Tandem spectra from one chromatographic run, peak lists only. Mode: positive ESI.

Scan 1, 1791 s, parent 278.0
276.0:3 278.0:100 278.3:13

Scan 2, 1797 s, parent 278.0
276.1:16 278.0:100 278.2:28

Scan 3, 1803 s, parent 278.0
275.7:8 276.1:25 278.0:100 278.2:17

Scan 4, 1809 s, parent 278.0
275.7:5 276.0:42 278.0:100 278.3:7

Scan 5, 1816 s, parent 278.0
276.0:39 278.0:100 278.3:6

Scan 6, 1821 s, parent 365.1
363.2:35 365.1:100

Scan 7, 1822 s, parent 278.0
276.1:38 278.0:100

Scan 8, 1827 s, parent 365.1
363.3:17 365.1:100

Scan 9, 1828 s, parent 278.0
276.1:100 278.2:82

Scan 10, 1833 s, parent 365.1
363.2:100 365.0:35 365.3:68

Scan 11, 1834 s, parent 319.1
317.1:37 319.1:100

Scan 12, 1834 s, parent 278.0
276.1:69 278.2:100 278.3:13

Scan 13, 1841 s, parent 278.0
275.9:35 276.3:8 278.2:100

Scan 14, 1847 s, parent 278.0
275.9:32 276.3:19 278.2:100

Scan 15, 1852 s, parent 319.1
317.3:24 319.1:100 319.4:28

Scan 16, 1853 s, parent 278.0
276.2:63 278.0:100 278.2:84

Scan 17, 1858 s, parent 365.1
362.6:32 363.3:5 365.1:100

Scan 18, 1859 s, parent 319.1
317.3:13 319.1:100 319.4:14

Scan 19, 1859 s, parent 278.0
276.2:41 278.0:100 278.2:15

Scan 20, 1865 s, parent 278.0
276.0:15 277.9:100 278.2:22

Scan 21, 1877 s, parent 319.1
317.1:10 319.1:100

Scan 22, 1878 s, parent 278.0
276.1:73 278.1:100

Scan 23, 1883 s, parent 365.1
363.1:3 365.1:100

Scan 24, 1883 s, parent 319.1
318.0:15 319.1:100 319.3:9

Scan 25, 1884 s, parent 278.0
276.0:27 276.2:21 277.8:25 278.2:100 278.3:16

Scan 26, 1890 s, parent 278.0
276.5:32 278.0:92 278.3:100

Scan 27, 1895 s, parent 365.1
363.1:8 363.3:12 365.2:100

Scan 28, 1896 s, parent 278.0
276.1:41 276.5:33 278.0:100

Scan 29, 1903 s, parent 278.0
276.1:76 278.1:100 278.4:19

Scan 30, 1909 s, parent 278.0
276.1:100 277.9:95 278.1:32 278.4:14

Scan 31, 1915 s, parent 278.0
276.1:100 278.1:65 278.2:11

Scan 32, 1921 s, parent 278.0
276.1:75 278.1:100

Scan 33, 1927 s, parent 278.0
276.2:25 278.0:100 278.2:14

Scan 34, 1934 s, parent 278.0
276.2:33 278.0:100

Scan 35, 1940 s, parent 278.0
276.1:17 278.0:100

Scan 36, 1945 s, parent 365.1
363.1:99 365.1:100

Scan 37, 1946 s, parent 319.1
317.0:31 319.1:100

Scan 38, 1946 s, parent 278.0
276.1:44 278.1:100

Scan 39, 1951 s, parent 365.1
363.2:100 365.1:44 365.5:6

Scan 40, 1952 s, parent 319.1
319.2:100

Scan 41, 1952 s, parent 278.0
276.1:60 278.1:100

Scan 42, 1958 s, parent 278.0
276.1:76 278.0:74 278.2:100

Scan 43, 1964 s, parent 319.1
317.2:7 319.0:100

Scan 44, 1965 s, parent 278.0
276.1:21 278.0:100 278.2:88

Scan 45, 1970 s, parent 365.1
363.1:16 365.1:100

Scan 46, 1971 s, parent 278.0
276.1:29 278.2:100

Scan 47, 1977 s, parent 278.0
276.1:47 278.1:100

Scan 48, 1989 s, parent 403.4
123.2:26 181.0:29 183.0:17 197.0:28 253.0:17 255.1:41 269.6:21 271.0:29 283.2:37 328.0:16 329.1:100 329.5:12 371.1:26 385.1:23

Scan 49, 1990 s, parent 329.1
137.2:45 180.9:17 182.9:70 183.4:4 192.9:84 193.4:7 230.8:30 255.0:100 255.4:8 270.9:27

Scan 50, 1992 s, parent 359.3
197.0:2 227.0:1 253.2:1 271.1:3 285.0:1 295.1:1 313.2:1 329.2:2 331.2:11 331.7:1 334.1:1 341.2:2 359.3:100 359.7:16

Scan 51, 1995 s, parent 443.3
178.9:45 196.9:48 209.0:52 210.9:43 237.1:41 250.9:44 255.0:43 283.0:77 293.1:46 355.1:62 369.2:48 387.2:100 407.1:47 425.2:58

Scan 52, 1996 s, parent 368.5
137.2:2 179.0:2 209.1:6 223.1:2 237.1:2 265.1:2 271.1:2 307.1:2 311.1:2 331.1:2 349.2:2 350.8:1 368.4:100 368.8:16

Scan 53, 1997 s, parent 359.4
137.2:2 224.8:1 251.1:1 270.9:1 311.2:2 323.2:1 329.3:1 331.2:9 331.7:1 332.3:1 332.8:1 341.2:2 359.3:100 359.8:11

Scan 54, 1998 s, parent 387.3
302.9:40 331.1:100 331.5:7 332.1:17 359.1:85 359.6:6

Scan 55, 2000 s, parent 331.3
113.3:4 129.2:4 313.2:7 331.2:100 331.6:12

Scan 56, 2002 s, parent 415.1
209.1:46 223.0:24 255.0:100 255.4:19 267.0:34 271.0:14 283.0:34 327.1:28 354.2:14 378.2:16 379.2:19 396.3:25 397.1:29 397.5:20

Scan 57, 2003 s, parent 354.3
129.2:4 181.1:5 197.0:6 265.1:6 266.0:3 293.0:3 295.1:9 313.2:19 317.3:6 331.2:100 331.6:17 332.2:4 335.1:10 354.2:18

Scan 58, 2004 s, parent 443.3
181.0:29 193.0:29 195.1:32 209.0:28 223.0:44 254.0:30 255.2:54 271.1:44 283.0:93 295.1:43 369.1:66 387.0:100 407.1:34 425.1:65

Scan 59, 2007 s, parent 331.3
194.9:6 295.2:1 313.2:15 313.6:1 314.8:2 329.5:4 331.3:100

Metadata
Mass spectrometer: Amazon SL (Bruker Daltonics amaZon series)
Dose: 150% of reference level
Method: LC-MS/MS MRM positive mode, ion trap
Run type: standard
Dataset: Quantification and validation (MRM) of analysis - compounds isolated from Heteropterys umbellata (Malpighiaceae)
